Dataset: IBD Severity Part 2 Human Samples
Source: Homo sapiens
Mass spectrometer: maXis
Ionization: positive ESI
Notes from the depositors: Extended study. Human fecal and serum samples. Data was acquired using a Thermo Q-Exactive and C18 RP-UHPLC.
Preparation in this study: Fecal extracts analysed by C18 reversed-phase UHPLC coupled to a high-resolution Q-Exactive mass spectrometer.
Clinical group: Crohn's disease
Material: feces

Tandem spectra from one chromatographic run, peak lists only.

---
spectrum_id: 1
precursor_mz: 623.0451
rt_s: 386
mass_to_charge: [331.9532,351.9603,373.9634,393.9712,413.9762,415.9725,455.9855,457.9885,475.9912,477.9886,478.9869,540.0067,541.0092,558.0148]
i: [7,8,4,19,12,16,13,5,15,33,5,100,13,28]

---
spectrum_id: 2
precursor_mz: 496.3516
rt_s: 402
mass_to_charge: [86.0967,104.1076,124.9989,184.0739,185.0740,313.2693,478.3247]
i: [6,46,8,100,6,4,5]

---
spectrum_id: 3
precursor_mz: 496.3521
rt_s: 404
mass_to_charge: [86.0979,104.1076,184.0737,185.0769,248.8768,313.2716,350.8255,417.8467,479.3417,496.3475]
i: [16,46,100,12,4,8,4,5,4,6]

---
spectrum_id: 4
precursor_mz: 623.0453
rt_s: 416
mass_to_charge: [269.9384,289.9442,331.9562,351.9615,393.9700,395.9700,413.9810,415.9730,455.9826,475.9936,477.9901,540.0059,541.0087,558.0201]
i: [6,7,13,10,21,5,19,16,17,20,46,100,15,37]

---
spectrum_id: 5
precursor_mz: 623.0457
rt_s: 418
mass_to_charge: [125.9925,291.9375,331.9501,351.9651,393.9680,413.9787,415.9732,455.9878,475.9953,477.9893,478.9886,540.0063,541.0110,558.0178]
i: [5,4,7,6,16,18,10,15,18,35,5,100,9,31]

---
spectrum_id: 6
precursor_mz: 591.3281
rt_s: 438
mass_to_charge: [180.1026,301.1530,302.1617,303.1705,466.2325,526.0109]
i: [39,100,26,31,15,5]

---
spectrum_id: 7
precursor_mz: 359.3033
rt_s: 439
mass_to_charge: [67.0551,79.0544,81.0702,93.0696,95.0857,105.0696,107.0863,109.1010,121.1023,135.1171,149.1326,161.1323,163.1496,177.1293]
i: [22,15,48,65,89,16,70,41,77,100,72,28,24,20]

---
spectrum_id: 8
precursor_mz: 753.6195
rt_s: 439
mass_to_charge: [149.1317,163.1489,177.1647,195.1373,223.1707,249.1842,323.2741,341.2860,342.2886,359.2956,360.2983,361.2987]
i: [9,9,7,5,4,8,7,14,5,100,30,5]

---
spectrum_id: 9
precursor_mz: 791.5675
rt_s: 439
mass_to_charge: [415.2498,416.2537,433.2616,434.2693,451.2729,452.2777]
i: [40,10,40,10,100,34]

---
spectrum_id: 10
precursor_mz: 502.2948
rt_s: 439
mass_to_charge: [397.2433,398.2452,415.2545,416.2551,433.2627,434.2683,451.2742,452.2753]
i: [23,5,47,15,60,17,100,24]

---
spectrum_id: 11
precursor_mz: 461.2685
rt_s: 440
mass_to_charge: [123.0420,221.1203,326.0497,397.2413,398.2433,403.2586,415.2517,416.2553,433.2637,434.2650,435.2744,451.2745,452.2804,453.2819]
i: [6,6,5,60,14,6,49,18,94,42,18,100,20,11]

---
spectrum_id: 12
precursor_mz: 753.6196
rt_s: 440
mass_to_charge: [135.1163,163.1515,177.1621,195.1361,209.1556,221.1614,249.1871,263.2018,323.2745,341.2822,342.2867,359.2953,360.2988,361.3000]
i: [7,5,7,9,5,5,11,7,8,24,8,100,27,9]

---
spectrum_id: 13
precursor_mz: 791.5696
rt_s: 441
mass_to_charge: [109.0669,399.2765,415.2531,416.2677,433.2592,434.2628,435.2751,451.2754,452.2791,770.1048]
i: [4,4,28,8,56,16,13,100,24,4]

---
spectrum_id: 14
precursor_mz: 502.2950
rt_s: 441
mass_to_charge: [397.2417,398.2436,415.2510,416.2559,417.2583,433.2626,434.2709,435.2681,451.2731,452.2755,453.2705,469.2864]
i: [22,5,54,16,4,100,16,7,92,25,4,5]

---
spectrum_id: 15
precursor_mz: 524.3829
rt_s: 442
mass_to_charge: [104.1068,184.0738,185.0793,341.3057,415.2532,425.2043,433.2638,451.2798,452.2849,501.2467]
i: [33,100,6,5,6,5,6,12,7,5]

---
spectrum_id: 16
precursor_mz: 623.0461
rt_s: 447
mass_to_charge: [331.9530,351.9589,393.9715,413.9760,415.9750,455.9909,475.9947,477.9901,540.0065,541.0068,558.0206]
i: [7,6,17,11,12,15,17,34,100,12,26]

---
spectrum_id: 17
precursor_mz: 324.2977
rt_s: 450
mass_to_charge: [67.0542,69.0697,79.0552,81.0699,83.0859,91.0543,93.0704,95.0862,105.0705,107.0859,109.1026,119.0856,133.1017,306.2796]
i: [66,20,38,100,16,37,46,87,28,17,38,28,18,27]

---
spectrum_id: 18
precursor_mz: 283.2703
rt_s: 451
mass_to_charge: [67.0547,69.0704,79.0544,81.0706,83.0857,91.0556,93.0713,95.0862,97.0659,107.0855,109.1019,111.0801,121.1013,149.1328]
i: [50,95,81,94,100,43,72,69,89,75,42,41,80,39]

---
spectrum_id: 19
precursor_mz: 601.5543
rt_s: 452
mass_to_charge: [97.1013,109.1010,111.1184,149.1309,153.1299,163.1498,167.1420,177.1640,195.1751,247.2422,265.2525,266.2576,283.2635,284.2684]
i: [13,11,11,15,14,19,17,15,17,54,100,27,92,14]

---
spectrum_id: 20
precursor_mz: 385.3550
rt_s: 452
mass_to_charge: [82.9439,95.0875,107.0851,121.1015,135.1208,161.1319,187.1461,321.2074,322.2127,339.2208,340.2267,345.2433,357.2357,358.2351]
i: [13,10,18,8,8,8,11,51,18,100,15,7,34,13]

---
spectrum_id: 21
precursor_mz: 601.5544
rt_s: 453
mass_to_charge: [121.1009,139.1130,149.1319,153.1264,167.1439,177.1630,195.1744,209.1885,213.1864,247.2412,265.2519,266.2585,283.2633,284.2673]
i: [15,16,19,15,25,25,24,17,22,35,100,22,90,24]

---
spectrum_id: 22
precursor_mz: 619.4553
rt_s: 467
mass_to_charge: [329.9537,331.9552,373.9634,393.9717,395.9664,413.9776,415.9730,455.9850,457.9820,475.9942,477.9909,540.0055,541.0085,558.0161]
i: [5,6,5,18,5,13,9,15,6,25,33,100,11,34]

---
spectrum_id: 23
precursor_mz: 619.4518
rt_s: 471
mass_to_charge: [289.9390,331.9525,373.9609,393.9726,413.9727,415.9694,455.9893,457.9855,475.9991,477.9872,540.0067,541.0051,558.0157,559.0117]
i: [5,7,5,13,7,6,14,8,13,41,100,11,42,5]

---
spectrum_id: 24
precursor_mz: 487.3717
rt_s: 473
mass_to_charge: [305.1560,326.8763]
i: [100,88]

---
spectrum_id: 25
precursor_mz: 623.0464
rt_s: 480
mass_to_charge: [125.9921,289.9435,331.9535,351.9602,393.9708,413.9756,415.9722,455.9879,475.9940,477.9888,478.9862,540.0052,541.0097,558.0165]
i: [7,6,10,9,23,13,10,17,23,42,6,100,18,33]

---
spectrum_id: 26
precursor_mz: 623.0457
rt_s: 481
mass_to_charge: [331.9495,353.9539,393.9700,413.9795,415.9713,455.9875,457.9875,475.9926,477.9905,540.0072,541.0116,558.0142,602.0224]
i: [7,8,15,12,14,21,6,18,37,100,15,35,5]

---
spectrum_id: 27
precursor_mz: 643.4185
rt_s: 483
mass_to_charge: [153.0918,341.1781,342.1790,343.1875,347.1967,355.2113,359.1907]
i: [5,100,19,7,4,4,10]

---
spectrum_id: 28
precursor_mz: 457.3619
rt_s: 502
mass_to_charge: [111.0059,237.1195,331.2171]
i: [58,55,100]

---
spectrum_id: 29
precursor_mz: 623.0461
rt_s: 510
mass_to_charge: [329.9545,331.9523,351.9581,393.9713,413.9766,415.9720,455.9868,457.9817,475.9938,477.9901,478.9848,540.0062,541.0110,558.0175]
i: [5,7,5,24,15,12,14,6,17,36,5,100,7,24]

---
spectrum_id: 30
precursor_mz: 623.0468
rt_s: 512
mass_to_charge: [289.9445,331.9525,333.9548,351.9595,393.9712,413.9781,415.9744,455.9896,457.9893,475.9938,477.9893,540.0060,541.0098,558.0175]
i: [7,7,5,7,14,8,14,15,7,24,36,100,14,28]

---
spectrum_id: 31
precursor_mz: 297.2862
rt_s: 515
mass_to_charge: [69.0707,79.0547,81.0706,83.0867,91.0547,93.0700,95.0862,97.0656,97.1012,107.0861,109.1014,121.1013,135.1169,139.1123]
i: [71,89,77,56,46,100,91,56,41,44,43,42,36,27]

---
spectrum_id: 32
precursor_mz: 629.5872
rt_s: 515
mass_to_charge: [97.1013,121.1015,163.1474,177.1616,185.1584,191.1808,247.2424,248.2437,265.2547,266.2577,297.2791,298.2860,299.2828,337.2013]
i: [8,8,8,6,7,6,36,13,37,8,100,20,6,11]

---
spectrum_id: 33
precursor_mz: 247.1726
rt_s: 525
mass_to_charge: [67.9352,107.0597,124.0869,125.0921,148.0855]
i: [5,12,100,6,22]

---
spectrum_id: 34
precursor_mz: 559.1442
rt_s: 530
mass_to_charge: [223.0628,225.0565,283.2634,301.0623,544.9561]
i: [100,78,66,76,59]

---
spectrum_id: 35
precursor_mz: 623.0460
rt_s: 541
mass_to_charge: [331.9572,351.9627,393.9703,413.9770,415.9730,455.9853,457.9890,475.9945,477.9889,478.9867,540.0081,541.0153,558.0169,559.0097]
i: [10,6,22,12,11,11,7,23,34,6,100,12,37,6]

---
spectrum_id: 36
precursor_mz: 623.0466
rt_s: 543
mass_to_charge: [269.9340,289.9442,331.9540,333.9508,393.9695,395.9630,413.9734,415.9750,455.9888,475.9964,477.9871,540.0045,541.0085,558.0193]
i: [4,6,13,6,20,5,10,12,16,19,39,100,18,31]

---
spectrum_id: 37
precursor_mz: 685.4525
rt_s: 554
mass_to_charge: [80.9483,342.7784,445.8772]
i: [100,48,53]

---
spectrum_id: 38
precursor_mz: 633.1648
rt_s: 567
mass_to_charge: [493.2306]
i: [100]

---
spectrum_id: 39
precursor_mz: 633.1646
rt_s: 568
mass_to_charge: [184.8866,223.0611,225.0612,281.0546,285.0073,286.0126,295.1496,299.0624,301.0569,355.0709,356.0693,357.0672,371.1069,373.0944]
i: [19,34,38,23,39,20,27,62,28,100,85,64,32,43]

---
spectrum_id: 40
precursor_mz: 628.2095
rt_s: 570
mass_to_charge: [73.0470,223.0643,224.0670,225.0432,267.0013,281.0517,285.0127,299.0603,341.0139,355.0703,356.0667,357.0678,359.0273,371.0992]
i: [17,42,10,16,14,12,30,25,11,100,41,10,11,22]

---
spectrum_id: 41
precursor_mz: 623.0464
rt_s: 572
mass_to_charge: [331.9551,351.9611,391.9724,393.9699,413.9751,415.9742,455.9883,457.9840,475.9917,477.9883,478.9894,540.0052,541.0073,558.0146]
i: [6,7,5,20,13,12,14,6,17,43,5,100,13,35]

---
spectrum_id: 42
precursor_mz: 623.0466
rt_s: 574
mass_to_charge: [289.9435,331.9561,333.9504,393.9712,413.9763,415.9719,455.9867,457.9826,475.9904,477.9891,478.9845,540.0076,541.0091,558.0186]
i: [9,8,5,22,10,12,18,6,24,52,5,100,16,30]

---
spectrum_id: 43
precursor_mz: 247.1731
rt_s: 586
mass_to_charge: [66.0363,76.9337,83.0607,107.0607,117.9602,124.0871,125.0902,148.0877,165.1144]
i: [5,6,13,15,4,100,9,18,6]

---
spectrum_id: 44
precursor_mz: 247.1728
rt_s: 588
mass_to_charge: [66.0346,76.9320,83.0621,107.0597,124.0870,148.0869]
i: [6,7,11,19,100,16]

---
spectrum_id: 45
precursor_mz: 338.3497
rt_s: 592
mass_to_charge: [69.0709,79.0543,81.0699,83.0862,93.0707,95.0857,97.0661,97.1014,100.0765,107.0864,109.1013,111.0824,121.1005,135.1188]
i: [100,47,58,83,45,87,41,87,59,50,48,33,41,46]

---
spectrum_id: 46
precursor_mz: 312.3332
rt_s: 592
mass_to_charge: [67.0542,69.0710,81.0729,88.0752,93.0704,102.0916,116.1061,131.1287,135.1193]
i: [16,60,22,100,16,76,23,17,23]

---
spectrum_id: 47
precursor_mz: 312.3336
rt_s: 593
mass_to_charge: [71.0854,83.0848,88.0755,93.0686,97.1008,100.0783,102.0904,116.1072,228.2317,294.0493]
i: [14,41,100,14,22,25,48,44,17,14]

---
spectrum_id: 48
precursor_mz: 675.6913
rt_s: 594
mass_to_charge: [135.1173,142.1240,303.3060,304.3073,321.3156,322.3204,338.3419,339.3453]
i: [5,5,11,4,30,6,100,26]

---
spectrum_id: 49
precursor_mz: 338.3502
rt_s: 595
mass_to_charge: [69.0701,81.0701,83.0860,93.0701,95.0857,97.0648,97.1013,100.0762,107.0858,109.1016,111.0805,114.0913,121.1017,135.1173]
i: [80,51,100,51,68,48,69,48,45,35,36,35,47,49]

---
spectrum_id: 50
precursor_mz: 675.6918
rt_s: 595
mass_to_charge: [83.0861,97.1015,111.1165,114.0913,128.1062,135.1169,149.1326,303.3061,304.3096,321.3156,322.3188,338.3423,339.3456]
i: [4,6,7,5,4,4,5,17,4,27,6,100,28]

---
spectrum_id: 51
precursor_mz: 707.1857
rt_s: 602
mass_to_charge: [80.9470,132.9890,200.9532,284.8115,285.0091,295.1180,299.0676,301.0581,356.0664,360.3434,371.1790,430.0820,495.2696,607.3939]
i: [91,73,57,53,54,72,53,64,51,54,52,65,100,53]

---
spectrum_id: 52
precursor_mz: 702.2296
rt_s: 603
mass_to_charge: [223.0642,224.0647,285.0085,299.0630,341.0210,343.0118,355.0701,356.0679,357.0685,359.0277,360.0290,371.1008,372.1054,429.0872]
i: [63,17,39,33,17,20,100,30,29,46,18,19,18,53]

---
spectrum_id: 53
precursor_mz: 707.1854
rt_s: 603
mass_to_charge: [73.0467,223.0629,224.0688,225.0632,285.0116,299.0640,342.0146,343.0166,355.0709,356.0688,357.0674,359.0277,361.0242,373.1057]
i: [24,41,31,35,62,24,27,30,66,49,100,26,25,22]

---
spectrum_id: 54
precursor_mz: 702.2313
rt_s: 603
mass_to_charge: [223.0631,281.0507,285.0086,297.0813,299.0614,341.0146,355.0702,356.0727,359.0305,360.0307,371.1014,372.0992,429.0886,445.1216]
i: [45,18,21,21,27,14,100,30,23,22,51,14,30,15]

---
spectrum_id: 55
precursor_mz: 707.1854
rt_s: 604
mass_to_charge: [224.0665,225.0561,285.0157,299.0642,301.0620,355.0735,356.0772,357.0690,358.0721,359.0292,361.0372,373.0995,431.0863,663.4581]
i: [54,39,28,35,28,32,36,100,29,29,40,33,34,39]

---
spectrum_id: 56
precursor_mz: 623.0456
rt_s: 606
mass_to_charge: [125.9915,331.9535,351.9586,393.9717,413.9769,415.9777,455.9875,457.9852,475.9937,477.9875,540.0068,541.0117,558.0154]
i: [5,8,6,17,10,14,18,4,19,41,100,11,28]

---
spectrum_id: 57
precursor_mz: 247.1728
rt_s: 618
mass_to_charge: [76.9318,80.9478,83.0612,124.0874,125.0870,148.0867,165.1178,204.8649]
i: [12,6,20,100,9,20,5,5]

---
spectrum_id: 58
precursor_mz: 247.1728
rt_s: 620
mass_to_charge: [66.0337,76.9334,80.9481,83.0598,94.9441,107.0615,117.9583,124.0870,125.0905,148.0854,165.1118]
i: [4,5,6,10,4,7,5,100,11,18,8]

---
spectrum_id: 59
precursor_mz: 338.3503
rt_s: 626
mass_to_charge: [69.0705,81.0702,83.0853,93.0704,95.0862,97.0651,97.1019,100.0756,107.0853,111.0811,114.0918,121.1009,135.1175,149.1328]
i: [69,62,100,51,78,44,82,47,53,32,41,34,44,32]

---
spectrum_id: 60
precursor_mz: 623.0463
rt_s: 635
mass_to_charge: [287.9502,290.9302,331.9539,393.9726,395.9657,413.9771,415.9727,455.9865,457.9843,475.9934,477.9916,540.0056,541.0120,558.0166]
i: [5,5,12,21,5,13,13,21,7,17,27,100,14,35]

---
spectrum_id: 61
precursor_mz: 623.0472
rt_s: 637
mass_to_charge: [331.9540,351.9567,393.9694,413.9778,415.9743,455.9883,475.9926,477.9886,540.0044,541.0142,558.0190,559.0223]
i: [5,7,15,11,10,16,17,33,100,10,30,7]

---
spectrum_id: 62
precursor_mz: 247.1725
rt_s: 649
mass_to_charge: [66.0351,76.9337,83.0605,107.0607,124.0867,125.0915,145.9625,148.0879]
i: [11,4,9,12,100,11,4,27]

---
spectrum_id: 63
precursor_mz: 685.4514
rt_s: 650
mass_to_charge: [216.9224,627.5342,683.4290]
i: [87,84,100]

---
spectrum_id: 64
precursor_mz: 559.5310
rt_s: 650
mass_to_charge: [80.9482,90.9786,107.9666,124.0865,158.9630,293.1407,330.8398,519.2551,556.5692,557.4106]
i: [100,36,33,34,73,43,42,34,38,40]

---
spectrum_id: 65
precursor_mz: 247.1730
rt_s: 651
mass_to_charge: [76.9315,83.0614,107.0609,124.0873,125.0891,148.0872,165.1149]
i: [5,14,13,100,4,23,11]

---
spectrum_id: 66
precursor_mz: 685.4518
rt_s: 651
mass_to_charge: [142.9453,352.7964,683.6081]
i: [88,100,85]

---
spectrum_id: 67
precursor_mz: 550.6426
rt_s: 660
mass_to_charge: [80.9491,90.9769,216.9285,219.1055,242.8488,358.7557,361.2348,547.3713]
i: [88,100,42,44,47,40,43,40]

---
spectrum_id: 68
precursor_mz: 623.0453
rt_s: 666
mass_to_charge: [289.9388,291.9380,331.9538,351.9604,393.9709,415.9745,455.9863,457.9793,475.9932,477.9911,478.9885,540.0070,541.0145,558.0158]
i: [7,8,13,9,15,15,17,6,16,29,7,100,14,24]

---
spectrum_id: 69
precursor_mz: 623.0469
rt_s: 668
mass_to_charge: [269.9353,331.9577,351.9631,393.9697,413.9783,415.9714,455.9852,457.9846,475.9947,477.9906,540.0069,540.9983,558.0159,559.0226]
i: [8,10,10,20,9,19,20,11,18,40,100,11,28,10]

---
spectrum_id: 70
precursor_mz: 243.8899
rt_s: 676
mass_to_charge: [66.0351,74.9468,107.0619,115.9630,124.0872,133.9726,148.0882,165.1148]
i: [5,5,19,9,100,7,19,5]

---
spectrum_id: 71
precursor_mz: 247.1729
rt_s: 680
mass_to_charge: [66.0354,83.0605,107.0609,124.0871,125.0879,148.0874,165.1135]
i: [8,12,12,100,12,22,9]

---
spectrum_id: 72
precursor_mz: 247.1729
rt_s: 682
mass_to_charge: [83.0602,107.0602,124.0871,148.0867,165.1112]
i: [10,10,100,15,5]

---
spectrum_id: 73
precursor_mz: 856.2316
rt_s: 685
mass_to_charge: [149.0450,218.9194,226.9521,355.0660,356.0656,357.0650,372.0931,420.8879,437.2114,597.3217]
i: [45,36,100,53,36,45,37,34,44,36]

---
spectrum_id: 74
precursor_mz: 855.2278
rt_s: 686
mass_to_charge: [216.9253,223.0654,299.0619,341.0183,355.0668,356.0714,357.0665,358.0681,359.0244,371.0995,372.1001,373.0994,430.0890,431.0890]
i: [26,38,30,24,70,100,37,25,26,31,51,30,29,29]

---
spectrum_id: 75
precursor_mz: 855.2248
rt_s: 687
mass_to_charge: [223.0658,226.9505,299.0603,342.0169,355.0732,356.0689,357.0703,359.0294,371.1020,373.0977,429.0887,431.0883,447.1187,503.1008]
i: [40,40,88,32,100,78,49,54,64,92,31,56,35,30]

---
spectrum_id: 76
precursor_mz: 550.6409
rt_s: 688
mass_to_charge: [80.9474,82.9472,158.9633,165.0897,181.0811,215.0325,247.0659,284.9902,393.2574,548.3861]
i: [100,52,98,61,60,54,45,48,49,48]

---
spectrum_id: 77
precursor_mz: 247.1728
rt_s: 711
mass_to_charge: [66.0340,107.0602,124.0870,125.0896,148.0885]
i: [5,11,100,5,13]

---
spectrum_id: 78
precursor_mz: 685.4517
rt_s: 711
mass_to_charge: [90.9766,91.9827,123.0397,216.9231,226.9537,251.1228,280.8967,303.7490,341.1541,413.2405,420.8827]
i: [21,17,22,100,48,17,15,15,15,18,18]

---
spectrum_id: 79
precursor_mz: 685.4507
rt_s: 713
mass_to_charge: [158.9653,206.8909,207.9570,216.9226,218.9168,226.9528,240.1339,280.8900,295.1533,312.1350,330.8501]
i: [22,22,23,47,39,100,20,21,23,25,40]

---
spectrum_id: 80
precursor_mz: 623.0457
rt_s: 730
mass_to_charge: [158.9662,216.9231,217.0437,226.9524,329.9580,393.9810,415.9723,455.9861,457.9850,475.9899,477.9872,540.0085,541.0040,558.0187]
i: [17,17,9,30,10,9,15,16,8,15,18,100,11,19]

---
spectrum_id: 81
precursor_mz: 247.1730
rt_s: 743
mass_to_charge: [83.0604,107.0619,124.0869,125.0902,148.0887]
i: [6,13,100,7,18]

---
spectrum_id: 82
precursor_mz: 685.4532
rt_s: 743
mass_to_charge: [90.9767,132.9895,158.9666,216.9206,218.9187,226.9504,265.1023,305.1767,341.0233,342.8677,352.7994,410.8645,416.1826]
i: [28,29,32,61,48,100,23,25,22,29,32,33,23]

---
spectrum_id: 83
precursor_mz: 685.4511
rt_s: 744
mass_to_charge: [80.9493,158.9655,172.9810,200.9531,206.8940,216.9248,218.9181,226.9514,243.9510,321.9833,342.8701,355.0682,683.3429]
i: [31,39,24,21,21,100,41,79,28,18,30,18,18]

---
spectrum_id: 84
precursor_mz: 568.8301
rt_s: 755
mass_to_charge: [90.9787,158.9643,175.9583,181.0828,200.9543,207.9581,216.9221,226.9514,227.9610,228.9569,294.9342,337.1589,362.9230,567.2902]
i: [5,8,6,5,6,5,11,100,4,6,11,5,8,8]

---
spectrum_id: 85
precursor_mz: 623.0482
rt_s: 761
mass_to_charge: [90.9758,158.9648,216.9251,218.9203,226.9534,311.1461,393.9734,413.9834,455.9804,476.0003,477.9893,540.0054,541.0159,558.0128]
i: [16,11,22,11,30,8,16,9,10,28,26,100,10,29]

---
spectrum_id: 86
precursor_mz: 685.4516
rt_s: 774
mass_to_charge: [80.9485,158.9646,175.0404,216.9217,218.9207,226.9507,284.9596,295.1511,311.1470,352.8976,355.0002,402.9553]
i: [18,29,19,43,27,100,20,24,22,17,19,15]

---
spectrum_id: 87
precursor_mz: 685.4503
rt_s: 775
mass_to_charge: [80.9466,90.9746,158.9640,200.9537,216.9234,226.9517,305.1457,352.9035,377.2052,682.4587]
i: [23,25,48,26,100,96,29,22,24,30]

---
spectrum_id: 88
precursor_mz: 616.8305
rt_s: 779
mass_to_charge: [80.9467,90.9763,216.9231,218.9225,226.9514,280.8941,286.9820,323.1555,339.1561,393.9681,455.9929,477.9918,540.0070,558.0065]
i: [19,36,49,22,100,12,12,11,11,13,11,13,30,15]

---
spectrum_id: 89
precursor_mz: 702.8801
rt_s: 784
mass_to_charge: [90.9753,158.9653,200.9514,216.9205,218.9200,226.9512,294.9409,295.9542,342.8805,362.9243,382.8543,430.9114,499.9107,607.3861]
i: [9,11,4,12,8,100,8,4,5,18,5,14,5,5]

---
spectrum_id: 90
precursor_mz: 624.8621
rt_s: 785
mass_to_charge: [216.9229,226.9529,477.9918,540.0035,622.0306,623.0325]
i: [12,13,5,12,100,13]

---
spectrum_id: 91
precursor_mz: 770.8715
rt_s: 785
mass_to_charge: [90.9779,158.9682,200.9540,216.9236,218.9161,226.9523,227.9553,294.9416,352.8993,362.9274,400.8248,430.9153,432.8463,521.8705]
i: [6,10,8,16,8,100,14,10,6,43,6,28,8,6]
